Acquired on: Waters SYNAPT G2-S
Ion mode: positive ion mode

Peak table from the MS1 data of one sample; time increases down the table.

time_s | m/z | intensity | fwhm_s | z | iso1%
847 | 168.0476 | 4.1e2 | 48 | - | -
847 | 306.3042 | 3.8e2 | 73 | - | -
847 | 613.1691 | 3.8e2 | 28 | - | -
847 | 154.1222 | 3.6e2 | 85 | - | -
847 | 838.2320 | 3.2e2 | 48 | - | -
850 | 265.0342 | 9.1e2 | 101 | - | -
850 | 252.1706 | 7.6e2 | 166 | - | -
850 | 228.0881 | 7.3e2 | 28 | - | -
850 | 375.9993 | 5.8e2 | 145 | - | -
850 | 251.0432 | 4.9e2 | 65 | - | -
850 | 550.3397 | 4.2e2 | 113 | - | -
855 | 172.1085 | 7.9e2 | 20 | - | -
855 | 216.9283 | 7.9e2 | 148 | - | -
855 | 356.0670 | 5.2e2 | 45 | - | -
855 | 180.1026 | 4.7e2 | 262 | - | -
855 | 479.0496 | 3.4e2 | 25 | - | -
855 | 689.2008 | 3.1e2 | 28 | - | -
855 | 164.1284 | 3.0e2 | 48 | - | -
855 | 600.4626 | 3.0e2 | 35 | - | -
855 | 176.1276 | 2.9e2 | 40 | - | -
855 | 105.0343 | 2.7e2 | 25 | - | -
858 | 298.0224 | 9.7e2 | 28 | - | -
858 | 116.0710 | 8.9e2 | 40 | - | -
858 | 158.0935 | 5.1e2 | 35 | - | -
858 | 212.9875 | 4.4e2 | 222 | - | -
858 | 324.3261 | 4.0e2 | 65 | - | -
858 | 166.0867 | 3.4e2 | 52 | - | -
858 | 240.0022 | 3.1e2 | 126 | - | -
858 | 179.0004 | 3.1e2 | 65 | - | -
858 | 253.1904 | 2.9e2 | 36 | - | -
858 | 220.1693 | 2.7e2 | 48 | - | -
862 | 170.1182 | 5.1e2 | 116 | - | -
862 | 376.9948 | 5.0e2 | 108 | - | -
862 | 295.1861 | 3.1e2 | 69 | - | -
867 | 316.9777 | 8.2e2 | 158 | - | -
867 | 323.1943 | 7.5e2 | 153 | - | -
867 | 280.0959 | 4.3e2 | 153 | - | -
867 | 164.0922 | 3.7e2 | 36 | - | -
867 | 174.9879 | 2.7e2 | 32 | - | -
867 | 121.1012 | 2.4e2 | 41 | - | -
870 | 265.0379 | 6.4e2 | 68 | - | -
870 | 174.9723 | 4.4e2 | 169 | - | -
870 | 122.0814 | 4.0e2 | 80 | - | -
870 | 779.5124 | 3.9e2 | 41 | - | -
870 | 224.1647 | 3.7e2 | 28 | - | -
870 | 208.1336 | 3.4e2 | 52 | - | -
875 | 358.3046 | 6.3e2 | 69 | - | -
875 | 253.1449 | 5.1e2 | 40 | - | -
875 | 172.9754 | 4.4e2 | 80 | - | -
875 | 192.1220 | 3.3e2 | 33 | - | -
878 | 779.5984 | 6.1e2 | 36 | - | -
878 | 714.8014 | 5.7e2 | 28 | - | -
878 | 258.9162 | 3.5e2 | 61 | - | -
878 | 171.0535 | 2.9e2 | 48 | - | -
883 | 283.0136 | 5.0e2 | 89 | - | -
883 | 182.0820 | 3.1e2 | 40 | - | -
883 | 219.1854 | 2.6e2 | 37 | - | -
886 | 605.3055 | 8.6e2 | 15 | - | -
886 | 419.0444 | 7.5e2 | 73 | - | -
886 | 613.1725 | 7.4e2 | 28 | - | -
886 | 241.2353 | 7.1e2 | 40 | - | -
886 | 307.2005 | 6.8e2 | 85 | - | -
886 | 477.2998 | 4.5e2 | 109 | - | -
886 | 332.9514 | 4.4e2 | 60 | - | -
886 | 283.0098 | 4.4e2 | 43 | - | -
886 | 365.0490 | 4.3e2 | 76 | - | -
886 | 188.9875 | 3.2e2 | 52 | - | -
886 | 135.0803 | 2.9e2 | 40 | - | -
890 | 196.8780 | 4.9e2 | 68 | - | -
890 | 163.9880 | 4.4e2 | 154 | - | -
890 | 223.0088 | 2.2e2 | 20 | - | -
895 | 157.9617 | 9.1e2 | 149 | - | -
895 | 402.0716 | 7.8e2 | 105 | - | -
895 | 182.9884 | 5.7e2 | 68 | - | -
895 | 193.1324 | 5.2e2 | 52 | - | -
895 | 182.1902 | 4.3e2 | 65 | - | -
895 | 723.5069 | 3.4e2 | 35 | - | -
895 | 228.1196 | 2.7e2 | 32 | - | -
898 | 279.0111 | 1.0e3 | 156 | - | -
898 | 158.9594 | 8.4e2 | 37 | - | -
898 | 309.2173 | 6.8e2 | 105 | - | -
898 | 220.9904 | 6.4e2 | 93 | - | -
898 | 356.9875 | 5.9e2 | 93 | - | -
898 | 171.9776 | 4.7e2 | 238 | - | -
898 | 195.1127 | 4.6e2 | 45 | - | -
898 | 446.1356 | 3.4e2 | 68 | - | -
898 | 136.0613 | 3.4e2 | 28 | - | -
903 | 403.0726 | 4.3e2 | 113 | - | -
903 | 125.0598 | 3.8e2 | 90 | - | -
903 | 225.1462 | 3.6e2 | 68 | - | -
903 | 135.1184 | 3.5e2 | 40 | - | -
903 | 401.0319 | 3.2e2 | 33 | - | -
903 | 495.0191 | 3.1e2 | 23 | - | -
903 | 168.0482 | 3.1e2 | 37 | - | -
903 | 139.1232 | 2.5e2 | 17 | - | -
906 | 298.0210 | 9.6e2 | 28 | - | -
906 | 252.1948 | 6.5e2 | 98 | - | -
906 | 198.9181 | 5.6e2 | 23 | - | -
906 | 400.0333 | 4.3e2 | 33 | - | -
906 | 158.9496 | 4.3e2 | 28 | - | -
